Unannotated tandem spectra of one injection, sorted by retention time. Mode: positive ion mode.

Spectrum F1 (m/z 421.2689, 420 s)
strong (>30%): 421.2683
medium (5-30%): 149.0091 158.9811 170.9783 172.9937 184.9668 253.0973 309.1543 365.2133 366.2153

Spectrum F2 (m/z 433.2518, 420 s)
strong (>30%): 164.9681 178.9820 180.9623 194.9753 196.9904
medium (5-30%): 179.9824 196.9559 210.9681 212.9836 228.9769

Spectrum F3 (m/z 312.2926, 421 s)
strong (>30%): 312.2921
medium (5-30%): 102.0798
weak (<5%): 100.1025 150.0776 163.1287 189.0195 193.0635 210.9709 255.1068 310.2778

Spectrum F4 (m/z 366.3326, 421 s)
strong (>30%): 97.0903 100.0886 130.9836 133.0917 149.1194 165.1455 212.1791 324.2940 364.1949 366.3311

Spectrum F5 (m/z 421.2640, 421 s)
strong (>30%): 149.0066 170.9776 421.2620
medium (5-30%): 172.9916 174.9697 184.9948 199.0045 309.1460 365.2090 419.1443

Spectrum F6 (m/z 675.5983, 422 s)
strong (>30%): 338.3036 339.3067
medium (5-30%): 135.1019 142.1059 170.1341 212.1778 240.2070 303.2707 321.2787 322.2819

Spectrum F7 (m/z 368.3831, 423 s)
strong (>30%): 368.3821
medium (5-30%): 101.0494 111.0345 114.0785 129.0430 139.0956 142.1063 184.9932 219.1810 366.3273

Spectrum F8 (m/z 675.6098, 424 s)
strong (>30%): 338.3086
medium (5-30%): 121.0885 135.1039 283.2354 303.2740 321.2848 322.2876 339.3100 673.3851 673.8879

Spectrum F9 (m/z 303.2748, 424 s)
strong (>30%): 111.0532 113.0626 115.9532 171.0148 184.8824 186.0870 212.2120 223.1245 246.1790 259.0390

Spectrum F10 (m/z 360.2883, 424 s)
strong (>30%): 193.0345 209.0271
medium (5-30%): 149.0105 166.1040 194.0327 210.0269 211.0425 277.1203 303.1064 360.2886

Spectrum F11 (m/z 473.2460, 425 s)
strong (>30%): 164.9709 178.9852 180.9618 194.9776 196.9586 196.9926 433.2576 434.2574 473.2452
medium (5-30%): 179.9822

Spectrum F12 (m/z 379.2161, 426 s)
strong (>30%): 193.0354 209.0273
medium (5-30%): 194.0339 195.0333 210.0291 277.1269 293.1145 294.1095 340.3268 377.1832

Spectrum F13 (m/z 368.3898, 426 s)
strong (>30%): 368.3895
medium (5-30%): 93.0634 95.0757 101.0506 111.0324 129.0403 150.9626 187.9880 238.8657 324.2943

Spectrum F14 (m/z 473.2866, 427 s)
strong (>30%): 164.9855 179.0004 194.9945 197.0096 433.2934
medium (5-30%): 180.0017 180.9807 228.9989 434.3007 473.2933

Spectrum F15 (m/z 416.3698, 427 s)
strong (>30%): 93.0709 134.0747 135.0709 147.0632 149.0214 170.1087 185.0289 249.0782 305.1549 413.3013

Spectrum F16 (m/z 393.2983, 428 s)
strong (>30%): 393.2973
medium (5-30%): 134.0973 149.0235 281.1716 322.2513
weak (<5%): 174.9878 184.9861 282.1725 323.2561 391.1898

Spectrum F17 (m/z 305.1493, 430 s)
strong (>30%): 305.1494
medium (5-30%): 105.1328 119.0864 133.1031 141.9982 161.1405 164.9767 190.8692 215.9811 303.1315

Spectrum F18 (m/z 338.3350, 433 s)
strong (>30%): 97.0630 107.0870 111.0794 142.1190 149.1312 199.0220 247.2383 284.2908 296.2865 321.3090

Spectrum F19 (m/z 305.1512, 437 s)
strong (>30%): 190.8691 305.1484
medium (5-30%): 149.1283 173.8639 178.1724 200.8662 208.8765 212.2394 219.8596 226.8901

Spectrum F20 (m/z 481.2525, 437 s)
strong (>30%): 481.2548
medium (5-30%): 114.0567 174.9895 208.9331 221.0774 377.0087 377.1516 395.1182 428.7915 479.3112

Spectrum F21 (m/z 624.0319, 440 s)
strong (>30%): 622.0287
medium (5-30%): 477.9879 540.0053
weak (<5%): 393.9691 413.9753 455.9879 475.9950 541.0076 558.0164 624.0310

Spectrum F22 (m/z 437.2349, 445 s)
strong (>30%): 437.2360
medium (5-30%): 113.9651 141.9593 159.9685 165.9688 200.0382 212.0463 347.8292 367.2350 392.2625

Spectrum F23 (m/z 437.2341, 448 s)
strong (>30%): 437.2354
medium (5-30%): 116.0607 127.9951 158.9687 224.1270 254.0949 267.0887 310.1560 392.2664 435.2247

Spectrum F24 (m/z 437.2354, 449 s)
strong (>30%): 437.2339
medium (5-30%): 113.9751 115.9794 147.9853 154.9815 212.0658 277.8969 310.1601 408.1553 435.2592

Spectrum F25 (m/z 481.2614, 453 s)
strong (>30%): 481.2591
medium (5-30%): 117.0931 127.9038 156.9924 199.1750 208.1272 228.8897 246.8576 299.3544 397.3328

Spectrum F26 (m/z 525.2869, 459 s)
strong (>30%): 525.2852
medium (5-30%): 130.0209 227.1306 331.7446 337.9390 356.8229 361.9119 409.1194 433.2183 523.3087

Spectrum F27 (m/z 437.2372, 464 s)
strong (>30%): 437.2376
medium (5-30%): 111.9644 141.9596 158.9469 170.0029 212.0599 296.9138 307.1425 371.1748 394.7730

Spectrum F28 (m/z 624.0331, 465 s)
strong (>30%): 622.0285
medium (5-30%): 540.0042
weak (<5%): 393.9695 415.9707 455.9864 475.9926 477.9873 541.0073 558.0148 624.0339

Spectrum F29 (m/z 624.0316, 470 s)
strong (>30%): 622.0284
medium (5-30%): 477.9874 540.0047
weak (<5%): 289.9429 393.9698 413.9768 455.9855 475.9926 558.0149 624.0322

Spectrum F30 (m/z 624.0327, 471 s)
strong (>30%): 622.0286
medium (5-30%): 540.0045
weak (<5%): 393.9694 413.9755 415.9706 455.9871 475.9925 477.9879 558.0154 624.0326

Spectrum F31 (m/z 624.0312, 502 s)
strong (>30%): 622.0288
medium (5-30%): 540.0046
weak (<5%): 393.9684 413.9743 455.9852 475.9913 477.9878 541.0070 558.0151 624.0313

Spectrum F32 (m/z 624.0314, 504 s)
strong (>30%): 622.0286
medium (5-30%): 477.9873 540.0038
weak (<5%): 393.9688 413.9745 415.9707 455.9853 475.9912 558.0143 624.0320

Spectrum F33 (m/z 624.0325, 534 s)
strong (>30%): 622.0286
medium (5-30%): 477.9879 540.0051
weak (<5%): 393.9691 413.9751 415.9704 455.9861 475.9915 558.0156 624.0316

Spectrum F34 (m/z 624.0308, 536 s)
strong (>30%): 622.0289
medium (5-30%): 540.0052
weak (<5%): 331.9527 393.9695 415.9706 455.9860 475.9923 477.9874 558.0142 624.0320

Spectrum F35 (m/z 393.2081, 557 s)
strong (>30%): 393.2089
medium (5-30%): 154.9713 173.0647 179.0065 255.9694 279.9745 311.1653 327.1655 329.1712 347.1866

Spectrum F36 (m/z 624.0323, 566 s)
strong (>30%): 622.0288
medium (5-30%): 477.9879 540.0043
weak (<5%): 331.9529 393.9693 413.9759 455.9851 475.9924 558.0142 624.0338

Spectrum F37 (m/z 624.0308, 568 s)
strong (>30%): 622.0283
medium (5-30%): 477.9865 540.0047
weak (<5%): 393.9692 413.9755 415.9695 455.9863 475.9910 558.0142 624.0307

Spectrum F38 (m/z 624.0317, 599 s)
strong (>30%): 622.0292
medium (5-30%): 540.0050
weak (<5%): 331.9526 393.9697 413.9759 455.9858 475.9926 477.9886 558.0145 624.0316

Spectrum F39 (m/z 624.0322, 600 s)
strong (>30%): 622.0287
medium (5-30%): 477.9877 540.0052
weak (<5%): 331.9524 393.9699 413.9759 455.9861 475.9940 558.0149 624.0333

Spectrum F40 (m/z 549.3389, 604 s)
strong (>30%): 381.1543
medium (5-30%): 120.0800 199.8767 357.2601 380.1458 381.2233 382.1601 383.1455 547.3389 549.3381

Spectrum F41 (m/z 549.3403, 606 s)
strong (>30%): 381.1523
medium (5-30%): 278.0622 332.2553 369.2928 381.2063 383.1587 389.8003 454.1519 547.3357 549.3475

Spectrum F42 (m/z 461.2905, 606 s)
strong (>30%): 293.1022
medium (5-30%): 108.9726 243.1195 279.0708 292.0940 294.1008 299.9114 380.2637 458.7512 459.2884

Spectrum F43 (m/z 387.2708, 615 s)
strong (>30%): 387.2718
medium (5-30%): 98.0770 133.0798 139.0721 140.9986 160.1185 217.1031 353.7000 385.1599 385.2502

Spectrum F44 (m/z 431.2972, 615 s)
strong (>30%): 431.2982
medium (5-30%): 95.0882 107.0884 215.1160 228.9948 253.8718 273.8982 275.1168 311.2931 376.3021

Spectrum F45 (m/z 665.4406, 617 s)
strong (>30%): 622.0272 665.4429
medium (5-30%): 121.0646 221.1520 327.1912 332.2009 365.2018 477.9941 554.2844 623.0378

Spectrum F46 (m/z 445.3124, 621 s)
strong (>30%): 149.0230 445.3109
weak (<5%): 145.0781 147.9944 149.0578 150.0276 167.0487 205.0016 293.1013 443.3002

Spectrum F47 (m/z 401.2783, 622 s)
strong (>30%): 401.2787
medium (5-30%): 115.9572 116.9681 117.9567 152.9805 233.0733 283.2579 312.2931 313.9370 375.9460

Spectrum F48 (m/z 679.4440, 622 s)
strong (>30%): 679.4437
medium (5-30%): 156.9918 325.2712 357.2047 370.1458 394.2600 398.2446 573.0892 600.3687 677.3970

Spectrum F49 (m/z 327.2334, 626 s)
strong (>30%): 327.2326
medium (5-30%): 131.9483 150.0189 155.0106 202.8631 205.9713 227.0112 245.8671 265.2073 268.2867

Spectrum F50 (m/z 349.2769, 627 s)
strong (>30%): 134.0778 144.0764 167.1353 173.9752 201.1671 216.1208 217.8747 235.2000 284.8745 309.1751

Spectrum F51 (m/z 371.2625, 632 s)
strong (>30%): 371.2631
medium (5-30%): 101.0564 137.1285 161.1232 167.1405 248.0252 324.3117 325.3161 368.4131 369.3923

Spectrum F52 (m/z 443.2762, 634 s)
strong (>30%): 443.2733
medium (5-30%): 144.0531 144.8869 149.0151 205.0517 277.0921 278.0924 300.2074 307.0306 327.1614

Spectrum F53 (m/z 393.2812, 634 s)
strong (>30%): 133.0813 136.1138 173.0053 184.9969 187.9882 235.8843 241.0626 284.1111 307.7903 330.8137

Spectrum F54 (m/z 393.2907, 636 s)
strong (>30%): 108.8878 141.0174 149.0203 149.1014 153.0176 174.9862 184.9825 231.1133 391.2417 393.2874

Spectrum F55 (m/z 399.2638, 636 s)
strong (>30%): 115.9620 117.9577 123.1138 218.1931 311.2886 399.2634
medium (5-30%): 131.9708 141.9513 172.9861 311.2300

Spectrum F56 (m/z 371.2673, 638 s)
strong (>30%): 371.2664
medium (5-30%): 118.9641 121.9618 150.9705 154.9877 172.9890 284.2566 324.3190 369.2751 369.4211

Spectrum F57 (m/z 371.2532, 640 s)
strong (>30%): 371.2540
medium (5-30%): 129.0493 139.1005 167.9910 232.2684 279.1074 324.3023 327.2028 368.4003 369.4084

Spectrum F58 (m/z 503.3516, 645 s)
strong (>30%): 337.1277 503.3524
medium (5-30%): 49.9789 100.1209 149.1335 184.8861 352.8771 500.3508 500.5216 501.5198

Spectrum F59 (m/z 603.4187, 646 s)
strong (>30%): 601.4150 603.4180
medium (5-30%): 133.0791 176.0969 221.0843 283.1649 309.1806 557.4404 600.4463 600.5602

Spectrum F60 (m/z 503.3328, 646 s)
strong (>30%): 503.3336
medium (5-30%): 327.2037 337.1190 338.1233 339.2147 374.1112 500.4952 501.2561 501.3531 501.5005

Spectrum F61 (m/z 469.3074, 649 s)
strong (>30%): 189.0078 329.1570 469.3097
medium (5-30%): 170.9978 330.1577 341.1625 371.1820 466.5118 467.2332 467.2633

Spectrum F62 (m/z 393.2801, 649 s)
strong (>30%): 134.0942 167.0301 173.0017 174.9836 313.1529 393.2795
medium (5-30%): 156.9734 167.0071 209.0727 251.1541

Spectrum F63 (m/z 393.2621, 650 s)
strong (>30%): 134.0850 149.0078 170.9822 184.9694 393.2644
medium (5-30%): 158.9819 167.0213 281.1458 322.2238 331.1459

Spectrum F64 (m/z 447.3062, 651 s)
strong (>30%): 149.0107 445.2737
medium (5-30%): 121.0173 150.0134 167.0186 293.0765 390.2867 445.3581
weak (<5%): 277.0853 389.2214

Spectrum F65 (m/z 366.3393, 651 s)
strong (>30%): 100.1065 126.1184 149.0122 175.0601 196.1833 207.0865 240.2455 273.1217 324.2947 366.3365

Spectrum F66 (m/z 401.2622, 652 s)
strong (>30%): 401.2613
medium (5-30%): 131.9698 149.9751 185.1217 188.9492 193.1201 233.0656 248.7835 249.0613 399.2465

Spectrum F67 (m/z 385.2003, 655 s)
strong (>30%): 95.0857 133.0959 167.0340 257.1325 269.0045 338.3478 348.2175 382.4109 383.2377 383.4059

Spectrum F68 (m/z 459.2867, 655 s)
strong (>30%): 459.2865
medium (5-30%): 293.0783
weak (<5%): 123.1051 142.0502 147.1049 149.0102 171.0500 243.0566 291.0991 359.1099

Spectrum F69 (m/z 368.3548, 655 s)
strong (>30%): 368.3547
medium (5-30%): 58.0246 102.0831 111.0710 127.1158 128.1060 145.0907 151.0804 324.2954 366.3384

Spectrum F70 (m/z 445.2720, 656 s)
strong (>30%): 277.0810 445.2709
medium (5-30%): 149.0122 178.0004 277.0602 278.0916 281.2188 293.0774 403.1549 443.2649

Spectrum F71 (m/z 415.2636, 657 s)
strong (>30%): 415.2644
medium (5-30%): 249.0515 413.2089 413.2687
weak (<5%): 137.9085 217.0773 239.7666 243.8652 349.1798 413.2509

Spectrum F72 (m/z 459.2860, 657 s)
strong (>30%): 459.2861
medium (5-30%): 293.0757
weak (<5%): 115.9601 149.0321 155.0538 320.2057 345.7281 357.1901 393.1626 457.2964

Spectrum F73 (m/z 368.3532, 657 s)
strong (>30%): 366.3369 368.3532
medium (5-30%): 95.0776 107.0745 111.0340 126.1153 158.9615 166.9768 206.0000 366.2554

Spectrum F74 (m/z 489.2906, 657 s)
strong (>30%): 489.2931
medium (5-30%): 149.1170 156.1596 253.0827 292.1927 321.1002 337.1012 447.3080 486.4696 487.2793

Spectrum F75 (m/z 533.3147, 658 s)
strong (>30%): 533.3135
medium (5-30%): 119.0715 124.0681 149.1154 163.1336 365.1199 381.1144 531.3022 531.3425 531.3892

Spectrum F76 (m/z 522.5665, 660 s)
strong (>30%): 522.5668
medium (5-30%): 519.3163 520.3191 520.5591
weak (<5%): 169.0292 177.1036 298.3265 299.3270 381.1262 494.9386

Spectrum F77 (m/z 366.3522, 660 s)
strong (>30%): 95.0838 97.0921 119.0762 189.0544 205.1190 236.2129 240.2572 323.2114 346.3372 366.3516

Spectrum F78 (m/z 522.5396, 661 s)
strong (>30%): 522.5395
medium (5-30%): 519.2903 520.2961
weak (<5%): 213.0025 222.1318 270.2862 298.3163 299.3111 439.0884 520.5200

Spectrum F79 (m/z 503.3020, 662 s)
strong (>30%): 503.3000
medium (5-30%): 114.0741 133.0689 252.8500 328.2181 337.0926 419.2985 500.4841 501.2427 501.4740

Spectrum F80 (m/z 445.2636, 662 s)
strong (>30%): 445.2634
medium (5-30%): 90.9684 149.0073 176.0905 196.0636 277.0800 293.0668 442.2895 443.2114 443.2671

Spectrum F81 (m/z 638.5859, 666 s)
strong (>30%): 283.2543 311.2837
medium (5-30%): 284.2588 309.2700 312.2885 320.3000 355.2370 469.1901 636.5705 638.5853

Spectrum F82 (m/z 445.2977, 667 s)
strong (>30%): 445.2964
medium (5-30%): 149.0138 153.1189 169.9178 277.0949 346.1966 427.7199 443.2494 443.2834 443.3160

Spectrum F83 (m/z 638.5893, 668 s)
strong (>30%): 283.2554 284.2583 311.2857 638.5875
medium (5-30%): 269.2071 281.2379 309.2691 469.1938 635.4124 636.4176

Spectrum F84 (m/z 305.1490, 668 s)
strong (>30%): 305.1474
medium (5-30%): 133.9247 169.9834 172.2012 180.9889 185.1360 198.9762 208.8813 258.9612 303.1449

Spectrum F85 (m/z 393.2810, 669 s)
strong (>30%): 393.2819
medium (5-30%): 116.9774 130.9974 134.0908 149.0186 153.0141 174.9808 309.1356 322.2367 329.1636

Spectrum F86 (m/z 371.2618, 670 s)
strong (>30%): 371.2603
medium (5-30%): 101.0563 111.0381 112.0462 174.0558 203.0004 217.1882 324.3063 368.4098 369.4126

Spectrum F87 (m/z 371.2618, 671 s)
strong (>30%): 371.2610
medium (5-30%): 101.0555 122.8357 128.9575 129.0483 172.9942 195.0426 268.2534 309.1649 369.2371

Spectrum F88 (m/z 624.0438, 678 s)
strong (>30%): 622.0395
medium (5-30%): 477.9964 540.0136
weak (<5%): 331.9597 393.9754 415.9800 455.9946 475.9990 558.0248 624.0432

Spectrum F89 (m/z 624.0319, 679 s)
strong (>30%): 622.0292
medium (5-30%): 477.9890 540.0051 558.0145
weak (<5%): 393.9678 413.9746 415.9727 455.9867 475.9927 624.0334

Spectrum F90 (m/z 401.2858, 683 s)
strong (>30%): 115.9597 117.9605 131.9769 133.9692 401.2864
medium (5-30%): 116.9718 159.9700 245.9362 311.9454 373.9623

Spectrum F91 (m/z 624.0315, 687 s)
strong (>30%): 622.0285
medium (5-30%): 477.9880 540.0052 558.0167
weak (<5%): 393.9684 413.9744 415.9708 455.9862 475.9917 624.0319

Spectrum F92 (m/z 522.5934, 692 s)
strong (>30%): 522.5942
medium (5-30%): 230.8756 270.3186 298.3483 301.7941 339.3436 356.8923 363.8013 464.3471 509.4908

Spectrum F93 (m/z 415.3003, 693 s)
strong (>30%): 415.3025
medium (5-30%): 140.0348 208.8733 228.0332 282.9295 307.9477 357.7791 365.2891 412.2170 413.2898

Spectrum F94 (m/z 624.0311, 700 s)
strong (>30%): 622.0293
medium (5-30%): 477.9874 540.0048
weak (<5%): 331.9520 393.9713 413.9770 415.9704 475.9922 558.0153 624.0358

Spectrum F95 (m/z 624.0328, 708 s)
strong (>30%): 622.0292
medium (5-30%): 477.9893 540.0050
weak (<5%): 393.9697 413.9756 415.9719 455.9868 475.9930 558.0162 624.0328

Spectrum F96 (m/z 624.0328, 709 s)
strong (>30%): 622.0286
medium (5-30%): 540.0052
weak (<5%): 331.9522 393.9691 415.9701 455.9858 475.9928 477.9879 558.0147 624.0332

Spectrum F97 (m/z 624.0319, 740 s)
strong (>30%): 622.0283
medium (5-30%): 540.0046
weak (<5%): 393.9690 413.9754 455.9854 475.9908 477.9877 541.0052 558.0146 624.0311

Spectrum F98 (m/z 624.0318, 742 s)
strong (>30%): 622.0284
medium (5-30%): 540.0042
weak (<5%): 331.9531 393.9700 413.9756 455.9859 475.9913 477.9872 558.0145 624.0311

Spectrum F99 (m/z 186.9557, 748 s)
strong (>30%): 97.9691 100.9325 118.9420 128.9378 141.9572
medium (5-30%): 113.9631 117.9347 126.9674 145.9292 164.9100

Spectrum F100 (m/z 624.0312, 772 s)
strong (>30%): 622.0286
medium (5-30%): 477.9880 540.0042
weak (<5%): 331.9531 393.9692 413.9763 455.9858 475.9921 558.0148 624.0312

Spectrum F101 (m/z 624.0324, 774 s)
strong (>30%): 622.0285
medium (5-30%): 477.9879 540.0048
weak (<5%): 393.9693 413.9752 415.9709 455.9867 475.9923 558.0154 624.0325

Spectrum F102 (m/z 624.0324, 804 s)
strong (>30%): 622.0289
medium (5-30%): 477.9866 540.0040
weak (<5%): 331.9522 393.9693 413.9760 455.9867 475.9915 558.0151 624.0309

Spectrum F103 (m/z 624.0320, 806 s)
strong (>30%): 622.0287
medium (5-30%): 477.9877 540.0050
weak (<5%): 393.9683 413.9767 415.9701 455.9854 475.9919 558.0142 624.0322

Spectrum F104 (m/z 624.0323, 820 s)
strong (>30%): 622.0287
medium (5-30%): 477.9875 540.0046
weak (<5%): 393.9700 413.9764 415.9705 455.9857 475.9914 558.0158 624.0329

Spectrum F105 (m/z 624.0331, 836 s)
strong (>30%): 622.0288
medium (5-30%): 477.9885 540.0048
weak (<5%): 393.9688 413.9766 415.9722 455.9856 475.9916 541.0070 558.0146

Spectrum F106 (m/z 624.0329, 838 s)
strong (>30%): 622.0289
medium (5-30%): 540.0046
weak (<5%): 393.9696 413.9753 415.9717 455.9859 475.9926 477.9887 558.0156 624.0327

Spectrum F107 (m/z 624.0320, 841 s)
strong (>30%): 622.0289
medium (5-30%): 477.9877 540.0049
weak (<5%): 393.9706 413.9735 415.9716 455.9851 475.9921 541.0070 558.0162

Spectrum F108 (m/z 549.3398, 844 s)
strong (>30%): 381.1540
medium (5-30%): 199.1074 283.8161 303.8936 380.1423 382.1537 383.1490 383.1938 492.8214 547.3452

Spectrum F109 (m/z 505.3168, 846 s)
strong (>30%): 337.1291
medium (5-30%): 204.0973 273.1189 276.0670 323.3656 338.1354 349.8522 350.8307 494.8136 503.3489

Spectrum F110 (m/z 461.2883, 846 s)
strong (>30%): 293.1028
medium (5-30%): 133.0966 207.0500 223.1694 293.1765 294.1058 295.0979 404.9842 430.7761 459.3194

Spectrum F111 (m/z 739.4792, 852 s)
strong (>30%): 739.4821
medium (5-30%): 169.0172 170.0032 319.2219 329.0345 369.8774 447.2227 474.1675 516.5096 737.5033

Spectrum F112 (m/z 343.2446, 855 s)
strong (>30%): 343.2448
medium (5-30%): 136.1224 140.9961 169.1542 201.2054 220.1066 240.2343 241.2312 242.9539 328.0797

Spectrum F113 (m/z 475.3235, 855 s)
strong (>30%): 475.3229
medium (5-30%): 103.0400 133.0857 183.0128 199.0048 473.3033
weak (<5%): 109.0784 166.0891 413.2305 415.2128

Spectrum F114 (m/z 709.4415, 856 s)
strong (>30%): 709.4425
weak (<5%): 95.0865 131.0744 132.0731 133.0817 134.0864 135.0710 187.0915 249.0332 621.9951

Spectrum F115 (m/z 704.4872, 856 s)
strong (>30%): 133.0814 177.1051 701.4155 704.4854
medium (5-30%): 117.0874 141.1589 175.0901 185.1806 221.1315 229.2068

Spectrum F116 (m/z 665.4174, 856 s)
strong (>30%): 665.4178
medium (5-30%): 622.0031 623.0053
weak (<5%): 133.0809 136.0631 309.2663 387.4187 455.9660 539.9750 663.4802

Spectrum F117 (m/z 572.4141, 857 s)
strong (>30%): 133.0802 177.1059
medium (5-30%): 117.0872 141.1581 221.1292 229.2075 415.2313 555.3850 569.3409 572.4075

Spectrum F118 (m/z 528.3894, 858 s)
strong (>30%): 133.0805 177.1055 273.2305
medium (5-30%): 141.1583 185.1813 221.1276 229.2076 371.2127 511.3738 525.3212

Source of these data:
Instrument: maXis
Method: organic extract, maXis
Run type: blank
Dataset: Human dataset
